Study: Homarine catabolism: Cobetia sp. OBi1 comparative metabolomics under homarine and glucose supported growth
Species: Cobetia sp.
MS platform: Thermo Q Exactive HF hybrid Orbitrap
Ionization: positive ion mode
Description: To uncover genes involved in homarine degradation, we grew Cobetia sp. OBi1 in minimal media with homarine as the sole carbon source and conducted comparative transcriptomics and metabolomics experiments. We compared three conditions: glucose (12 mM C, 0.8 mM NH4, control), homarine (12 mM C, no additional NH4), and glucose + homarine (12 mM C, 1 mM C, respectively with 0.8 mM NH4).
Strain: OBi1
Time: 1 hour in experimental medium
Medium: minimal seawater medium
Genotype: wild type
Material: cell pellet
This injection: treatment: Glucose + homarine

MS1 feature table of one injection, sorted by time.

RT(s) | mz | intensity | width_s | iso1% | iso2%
433 | 233.112 | 1.1e4 | 7 | - | -
434 | 105.074 | 8.1e4 | 132 | - | -
434 | 111.067 | 4.3e4 | 138 | - | -
434 | 130.967 | 2.3e4 | 74 | - | -
434 | 63.064 | 2.0e4 | 30 | - | -
434 | 166.059 | 1.7e4 | 21 | - | -
434 | 331.115 | 1.7e4 | 19 | - | -
434 | 360.181 | 1.2e4 | 7 | - | -
434 | 552.871 | 1.2e4 | 38 | - | -
434 | 244.118 | 1.2e4 | 9 | - | -
434 | 142.098 | 1.0e4 | 7 | - | -
435 | 100.113 | 7.7e4 | 203 | - | -
435 | 312.041 | 3.1e4 | 37 | - | -
435 | 133.134 | 2.5e4 | 63 | - | -
435 | 73.085 | 2.0e4 | 10 | - | -
435 | 92.071 | 1.6e4 | 58 | - | -
435 | 429.016 | 1.6e4 | 24 | - | -
436 | 126.895 | 3.2e4 | 6 | - | -
436 | 109.076 | 2.7e4 | 75 | - | -
436 | 95.050 | 1.2e4 | 17 | - | -
436 | 129.139 | 9.9e3 | 31 | - | -
437 | 100.937 | 8.5e4 | 20 | - | -
437 | 149.953 | 4.6e4 | 17 | - | -
437 | 150.964 | 4.3e4 | 14 | - | -
437 | 354.051 | 4.2e4 | 23 | - | -
437 | 108.927 | 3.9e4 | 18 | - | -
437 | 180.883 | 3.5e4 | 10 | - | -
437 | 329.280 | 2.9e4 | 40 | - | -
437 | 90.916 | 2.1e4 | 21 | - | -
437 | 211.069 | 1.5e4 | 15 | - | -
437 | 128.144 | 1.4e4 | 33 | - | -
437 | 61.049 | 1.2e4 | 26 | - | -
437 | 251.223 | 1.2e4 | 54 | - | -
437 | 124.460 | 1.0e4 | 6 | - | -
438 | 74.061 | 8.4e4 | 196 | - | -
438 | 165.988 | 7.7e4 | 18 | - | -
438 | 239.065 | 7.5e4 | 16 | - | -
438 | 354.099 | 6.7e4 | 136 | - | -
438 | 141.963 | 6.5e4 | 19 | - | -
438 | 207.018 | 4.0e4 | 127 | - | -
438 | 147.974 | 3.7e4 | 20 | - | -
438 | 193.002 | 3.3e4 | 128 | - | -
438 | 104.969 | 3.1e4 | 14 | - | -
438 | 178.986 | 2.9e4 | 65 | - | -
438 | 191.111 | 2.8e4 | 66 | - | -
438 | 100.087 | 2.4e4 | 13 | - | -
438 | 112.095 | 2.2e4 | 134 | - | -
438 | 84.045 | 2.1e4 | 21 | - | -
438 | 396.395 | 1.9e4 | 24 | - | -
438 | 152.071 | 1.6e4 | 60 | - | -
438 | 176.092 | 1.5e4 | 38 | - | -
438 | 154.098 | 1.4e4 | 12 | - | -
438 | 82.066 | 1.2e4 | 64 | - | -
438 | 415.212 | 1.2e4 | 8 | - | -
438 | 690.506 | 1.1e4 | 15 | - | -
438 | 73.065 | 8.5e3 | 8 | - | -
439 | 113.071 | 7.4e4 | 190 | - | -
439 | 163.001 | 5.6e4 | 17 | - | -
439 | 136.994 | 4.7e4 | 19 | - | -
439 | 180.380 | 4.4e4 | 16 | - | -
439 | 181.646 | 4.3e4 | 16 | - | -
439 | 130.050 | 3.4e4 | 28 | - | -
439 | 176.139 | 3.1e4 | 31 | - | -
439 | 108.081 | 2.6e4 | 89 | - | -
439 | 167.922 | 2.5e4 | 19 | - | -
439 | 143.979 | 1.9e4 | 16 | - | -
439 | 432.238 | 1.4e4 | 59 | - | -
439 | 798.131 | 1.3e4 | 18 | - | -
439 | 132.081 | 1.2e4 | 27 | - | -
440 | 105.043 | 9.5e4 | 39 | - | -
440 | 145.994 | 6.4e4 | 21 | - | -
440 | 126.895 | 5.5e4 | 76 | - | -
440 | 135.011 | 2.5e4 | 16 | - | -
440 | 227.013 | 2.2e4 | 31 | - | -
440 | 133.064 | 2.1e4 | 36 | - | -
440 | 106.948 | 2.1e4 | 10 | - | -
440 | 215.139 | 1.8e4 | 47 | - | -
440 | 140.871 | 1.8e4 | 16 | - | -
440 | 150.027 | 1.6e4 | 48 | - | -
440 | 114.105 | 1.5e4 | 21 | - | -
440 | 244.263 | 1.5e4 | 12 | - | -
440 | 132.954 | 1.5e4 | 10 | - | -
440 | 117.964 | 1.4e4 | 13 | - | -
441 | 103.087 | 2.9e4 | 151 | - | -
441 | 180.831 | 2.2e4 | 16 | - | -
441 | 124.027 | 2.1e4 | 20 | - | -
441 | 147.076 | 1.7e4 | 23 | - | -
441 | 71.050 | 1.5e4 | 11 | - | -
441 | 60.067 | 9.2e3 | 8 | - | -
442 | 165.924 | 2.2e4 | 12 | - | -
442 | 154.086 | 1.8e4 | 47 | - | -
443 | 199.181 | 1.9e4 | 33 | - | -
443 | 149.971 | 1.5e4 | 27 | - | -
443 | 288.253 | 1.2e4 | 54 | - | -
443 | 360.180 | 8.9e3 | 23 | - | -
444 | 189.087 | 5.1e4 | 16 | - | -
444 | 297.050 | 3.8e4 | 96 | - | -
444 | 232.120 | 2.8e4 | 74 | - | -
444 | 104.969 | 2.7e4 | 6 | - | -
444 | 195.122 | 1.9e4 | 55 | - | -
